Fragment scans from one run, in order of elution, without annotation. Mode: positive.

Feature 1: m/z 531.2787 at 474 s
102.048:12
103.051:11
119.086:100
120.090:27
129.051:12
133.067:39
135.081:44
159.114:11
174.155:14
181.109:11
181.948:9
184.078:11
235.153:10
243.061:10
256.915:10
263.125:23
280.926:10
299.196:13
313.212:10
317.056:13
327.232:10
337.226:9
339.224:10
342.914:15
344.002:10
344.191:9
349.063:16
350.902:11
376.657:12
436.825:10
457.962:13
475.223:9
478.108:9
506.776:12
509.953:11
529.470:11

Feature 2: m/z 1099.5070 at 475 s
569.234:100
570.240:51
571.236:14
572.242:4

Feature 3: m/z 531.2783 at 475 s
113.059:14
119.087:100
120.089:47
129.058:13
131.088:19
133.065:13
133.083:12
133.102:13
188.120:11
194.937:14
204.934:11
205.930:18
236.984:16
263.129:54
264.142:13
280.919:13
302.105:22
313.198:19
315.174:12
321.219:15
338.199:15
341.170:16
341.207:14
360.893:11
361.252:14
364.246:12
368.204:17
378.815:18
389.153:10
390.957:11
425.827:12
426.821:10
442.199:15
454.919:13
502.810:11
513.253:15

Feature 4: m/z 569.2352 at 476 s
95.010:16
123.047:12
158.961:13
184.081:8
193.038:10
245.086:13
278.925:10
288.924:9
310.920:18
347.251:10
357.208:9
365.029:14
369.775:11
376.259:10
378.296:12
408.841:14
414.920:8
420.917:9
424.489:15
434.827:11
438.849:12
448.149:9
451.488:11
459.814:10
473.338:12
480.827:13
484.873:11
503.828:10
506.834:11
507.847:10
509.378:9
531.340:12
536.315:14
563.805:8
566.450:9
569.239:100

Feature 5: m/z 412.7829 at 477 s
145.040:13
162.938:13
189.014:15
241.989:19
247.143:16
256.915:16
301.150:15
313.214:22
315.085:12
319.202:35
320.201:21
327.157:14
331.317:13
337.208:100
339.224:35
341.235:16
345.199:14
346.221:14
357.231:24
359.252:13
360.035:13
360.250:14
362.267:15
370.892:22
371.265:26
371.414:14
371.764:12
372.160:28
372.274:37
372.904:17
374.670:14
380.288:16
380.739:16
381.788:17
386.911:15
405.737:12

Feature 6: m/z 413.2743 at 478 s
109.101:36
161.964:37
171.012:32
184.073:28
236.152:29
261.149:28
294.188:31
295.213:50
298.890:34
301.144:39
301.217:30
314.898:32
319.198:53
320.200:60
321.217:51
323.220:37
331.225:29
337.206:100
338.216:45
338.887:33
339.225:42
341.197:61
343.191:41
344.194:28
352.881:31
359.246:29
362.763:28
364.227:30
370.898:53
371.196:36
371.280:38
371.752:39
372.278:42
393.780:29
399.770:32
413.269:100

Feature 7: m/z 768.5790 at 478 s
120.965:7
125.004:6
155.177:6
164.012:19
184.075:100
185.075:7
215.188:6
288.923:6
307.250:8
330.283:7
341.304:6
366.140:7
389.310:8
389.424:6
441.262:6
482.312:7
489.304:7
563.556:6
584.457:6
586.475:11
593.305:6
617.810:7
625.525:23
626.532:6
627.540:27
628.542:7
698.618:8
709.525:29
710.524:8
710.796:6
713.749:6
725.518:7
746.594:6
750.531:6
766.562:7
768.589:25

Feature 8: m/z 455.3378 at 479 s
162.938:94
163.067:91
165.099:91
224.912:100
241.974:83
260.934:100
267.123:87
282.924:58
299.895:100
301.137:88
303.230:88
306.870:72
306.899:74
313.706:87
314.880:70
323.148:77
328.873:64
331.230:83
337.208:65
337.233:68
342.878:64
343.209:80
362.922:61
363.225:64
369.144:85
369.270:71
378.858:87
390.898:71
396.181:93
396.839:75
403.351:94
405.268:61
412.847:83
413.279:59
431.269:59
439.074:62

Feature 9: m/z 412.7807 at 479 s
95.090:34
163.014:32
197.983:27
203.195:39
224.098:32
233.906:35
249.153:30
271.149:33
303.199:37
313.207:34
313.921:31
319.199:100
320.852:32
321.212:58
322.230:34
325.216:37
328.930:33
331.221:63
332.230:28
337.204:65
338.212:30
339.223:52
341.236:28
343.199:28
347.180:28
350.243:36
368.681:48
370.879:30
371.774:32
372.274:32
381.283:33
387.259:35
388.918:36
390.344:29
394.282:28
394.752:31

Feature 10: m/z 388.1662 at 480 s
109.101:34
133.106:25
135.000:30
147.118:100
149.023:60
161.131:30
162.138:24
189.176:34
239.128:22
242.919:29
253.915:34
270.926:23
282.904:25
292.902:24
294.898:25
297.265:22
312.332:33
319.211:31
325.219:25
336.211:25
338.133:27
343.200:69
344.217:29
348.090:33
356.750:27
357.705:25
364.258:32
365.162:31
365.653:27
386.287:24
386.386:36

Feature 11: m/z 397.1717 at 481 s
147.118:100
148.133:13
156.137:10
172.117:7
184.078:9
189.165:15
193.124:10
241.101:10
262.925:8
267.123:7
271.123:8
280.276:9
287.040:10
294.147:10
295.199:8
317.194:8
331.221:9
339.287:8
342.108:12
351.656:7
355.220:8
365.149:26
365.223:9
365.657:11
370.272:8
371.215:9
371.242:8
374.149:10
376.657:7
378.269:8
379.800:9
381.154:10
387.279:11

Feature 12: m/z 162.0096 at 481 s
88.955:51
100.089:5
101.957:37
103.057:42
107.070:48
131.057:40
134.098:100
135.103:92
145.079:57
146.085:85
150.134:42

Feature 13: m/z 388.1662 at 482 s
95.088:24
105.067:27
120.085:23
140.145:24
147.119:100
148.124:26
149.020:23
161.131:26
189.159:33
200.033:25
226.048:20
244.058:22
294.909:36
297.333:19
305.108:22
312.917:21
317.882:28
336.222:22
343.136:23
343.187:26
344.198:19
345.212:22
356.141:26
358.865:19
361.751:25
363.222:22
365.162:32
365.238:34
374.150:27

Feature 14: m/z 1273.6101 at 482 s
53.007:6
353.262:13
498.908:9
549.195:16
580.941:14
581.241:8
582.232:14
590.816:12
592.806:8
622.240:11
632.824:10
633.681:7
633.861:13
634.798:9
634.839:11
637.308:100
637.846:10
638.315:38
638.419:7
638.816:10
639.320:27
640.322:6
650.088:6
659.311:11
661.550:7
749.010:18
792.573:8
821.872:6
830.717:13
863.558:7
881.104:10
1067.563:7
1191.469:9
1196.633:14
1232.413:10
1273.602:9

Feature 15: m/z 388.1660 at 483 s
96.086:44
109.101:30
123.123:53
128.064:48
147.117:45
161.136:31
167.035:34
183.064:32
192.964:34
242.928:38
252.911:28
254.080:45
256.944:32
268.090:40
272.925:31
291.290:36
295.233:33
307.200:28
310.913:32
313.900:49
325.202:34
337.214:79
340.879:67
341.236:43
342.859:32
342.885:32
343.207:31
344.201:40
345.211:91
347.136:38
349.230:33
363.889:37
365.151:100
368.864:32
371.223:34
381.271:45

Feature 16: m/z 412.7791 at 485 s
123.125:27
125.002:43
140.966:23
162.943:24
181.025:21
181.999:21
189.022:23
231.929:21
240.107:25
301.145:32
302.154:23
313.201:42
314.905:29
319.194:35
320.207:28
321.209:21
321.248:22
323.234:23
331.217:25
332.230:25
337.208:100
339.228:77
343.199:88
344.206:25
350.258:30
354.899:23
364.227:39
370.257:23
371.269:23
372.273:28
377.066:30
380.261:23
380.770:26
381.286:24
401.790:28

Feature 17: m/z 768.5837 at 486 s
95.086:7
100.959:8
120.964:6
146.066:6
164.010:16
179.991:7
182.018:6
184.076:100
185.079:7
185.116:7
195.012:7
209.121:7
270.988:7
325.158:6
361.276:7
364.866:7
388.149:7
427.331:7
450.296:8
502.328:6
528.349:8
548.799:6
555.200:7
562.483:6
599.755:7
625.528:26
626.529:21
627.551:14
628.544:6
647.487:7
653.100:7
709.514:32
710.520:10
766.478:7
766.546:18
768.592:23

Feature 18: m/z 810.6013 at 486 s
120.970:6
125.000:11
146.982:7
184.075:100
185.079:18
208.002:22
209.000:6
217.104:6
251.912:5
339.276:5
421.248:8
425.223:5
504.337:6
553.265:8
558.831:6
605.546:5
623.507:7
625.519:5
625.581:6
627.535:10
658.701:5
665.543:6
666.488:6
682.479:6
682.719:5
683.492:8
710.785:6
749.514:10
750.504:7
751.526:9
752.526:11
753.532:6
806.577:5
808.586:25
809.091:7
810.596:15

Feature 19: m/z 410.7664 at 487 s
129.053:40
163.010:32
237.125:24
238.110:36
249.775:26
274.175:31
283.142:27
285.175:25
301.139:56
311.032:38
313.209:30
319.196:40
321.198:32
321.894:41
326.232:32
334.862:24
337.210:65
338.209:36
339.225:45
341.238:28
343.196:100
344.203:32
349.227:25
349.766:28
352.866:29
359.126:26
361.205:57
362.145:28
363.294:25
365.185:27
370.288:36
371.243:26
372.343:35
380.875:33
392.787:31
394.412:30

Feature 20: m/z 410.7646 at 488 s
135.114:17
151.148:14
163.016:16
172.954:14
179.973:19
258.036:16
295.097:14
295.196:14
295.288:16
301.143:14
302.147:17
309.133:14
313.205:17
318.248:17
319.200:31
320.202:15
321.219:22
325.966:17
331.216:25
337.208:28
338.215:17
339.228:23
341.245:15
343.197:100
344.191:20
347.194:14
356.167:18
361.211:32
361.252:15
365.242:16
369.235:14
371.756:20
372.278:17
373.258:18
386.042:19
393.292:14

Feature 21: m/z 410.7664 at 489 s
125.001:13
135.109:11
161.073:14
165.086:13
181.027:15
209.089:12
210.964:13
218.953:14
222.026:13
247.146:13
259.143:14
285.175:12
295.194:14
302.894:13
313.211:13
317.194:14
320.845:15
331.218:19
337.206:53
339.230:29
343.202:100
343.851:13
344.200:18
345.000:13
349.145:12
352.877:14
357.231:15
361.212:36
367.101:12
371.265:13
372.789:12
380.286:15
388.289:13
388.908:11

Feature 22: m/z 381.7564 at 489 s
155.106:80
179.103:81
198.970:77
222.988:49
239.239:50
256.915:58
267.901:69
281.186:69
292.902:81
294.225:76
295.204:100
302.891:38
312.872:85
312.959:41
313.202:44
314.207:60
314.905:56
315.223:60
317.216:56
318.855:48
327.247:66
330.900:43
331.221:44
332.230:48
333.221:81
333.258:38
333.897:67
336.868:43
349.238:38
353.199:61
354.741:69
356.753:29
379.288:71

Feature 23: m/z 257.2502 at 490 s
130.068:42
134.098:42
134.947:25
157.891:34
158.928:38
171.979:53
190.044:46
200.929:17
216.931:43
234.944:41
236.954:49
237.941:30
252.956:100
253.836:27

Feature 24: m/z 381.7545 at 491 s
116.054:12
144.000:20
171.074:17
191.066:15
191.182:12
193.091:17
194.913:17
210.978:18
213.082:19
238.116:12
244.917:17
258.144:14
266.174:17
279.216:19
281.219:12
288.130:12
293.185:21
295.200:23
295.350:18
296.197:16
298.226:12
299.182:16
300.233:16
309.024:14
313.206:100
313.318:12
314.219:29
314.676:12
315.163:13
315.239:25
331.219:53
332.221:13
342.259:17
343.198:17
349.238:14
360.256:16

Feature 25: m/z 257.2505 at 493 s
100.949:35
109.103:72
111.083:42
134.943:45
173.939:29
198.911:29
226.158:41
234.945:100
252.949:49

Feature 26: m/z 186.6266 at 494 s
98.985:52
125.987:57
126.972:36
134.101:64
138.065:49
144.983:50
149.073:36
149.121:100
163.118:44
170.089:41
172.109:53
179.999:46

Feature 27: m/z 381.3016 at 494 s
103.027:78
104.898:24
105.014:100
122.102:78
131.002:76
136.930:92
149.010:71
153.006:72
175.033:88
189.074:25
216.990:75
221.161:51
223.044:50
241.138:67
267.120:76
268.944:93
291.154:58
295.192:56
296.212:51
296.332:83
313.201:36
314.220:64
315.980:31
316.929:71
323.216:24
324.233:60
330.025:58
331.221:62
335.201:72
341.241:61
345.225:86
357.238:49

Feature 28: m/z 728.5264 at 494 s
146.985:100
184.075:48
305.205:8
337.276:12
338.279:7
339.289:30
340.293:13
363.313:7
366.262:7
371.222:17
389.251:8
392.288:11
397.072:7
415.687:7
450.304:13
450.816:8
463.800:7
478.323:11
500.308:9
510.888:9
523.478:19
524.483:15
544.337:7
545.463:63
546.465:45
547.464:9
550.446:9
551.913:7
554.305:9
666.495:7
668.502:10
669.449:76
670.459:56
671.469:8
725.514:12
728.527:84

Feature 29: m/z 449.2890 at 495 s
111.047:34
132.006:29
149.010:33
165.094:28
172.993:43
175.952:35
179.975:28
189.050:46
229.083:35
251.091:27
260.918:46
266.902:36
268.899:28
279.151:28
305.230:40
307.152:31
317.070:41
319.200:34
321.213:40
323.231:31
331.215:26
334.891:41
341.056:30
345.229:33
346.247:76
347.188:30
359.258:42
361.210:31
363.237:26
377.948:39
381.298:100
383.146:34
383.310:34
388.204:27
388.317:50
419.265:28

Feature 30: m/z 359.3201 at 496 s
95.087:100
97.064:34
103.073:39
109.101:34
109.118:34
113.097:42
123.121:45
124.904:30
125.096:33
131.004:47
135.012:32
137.131:46
149.012:42
159.142:42
162.050:34
163.143:25
171.028:34
184.073:38
188.973:30
195.087:34
215.214:45
223.101:23
243.925:44
268.305:51
269.134:34
285.272:33
302.167:24
313.209:37
321.212:33
323.227:41
340.350:40
341.244:44
341.298:25
342.244:28
343.257:30
344.235:32

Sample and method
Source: Homo sapiens
Instrument: maXis
Sample: method: Bruker maXis qTOF, positive mode, LC-MS/MS; clinical group: cystic fibrosis; extract: ethyl acetate then methanol; material: sputum
Project: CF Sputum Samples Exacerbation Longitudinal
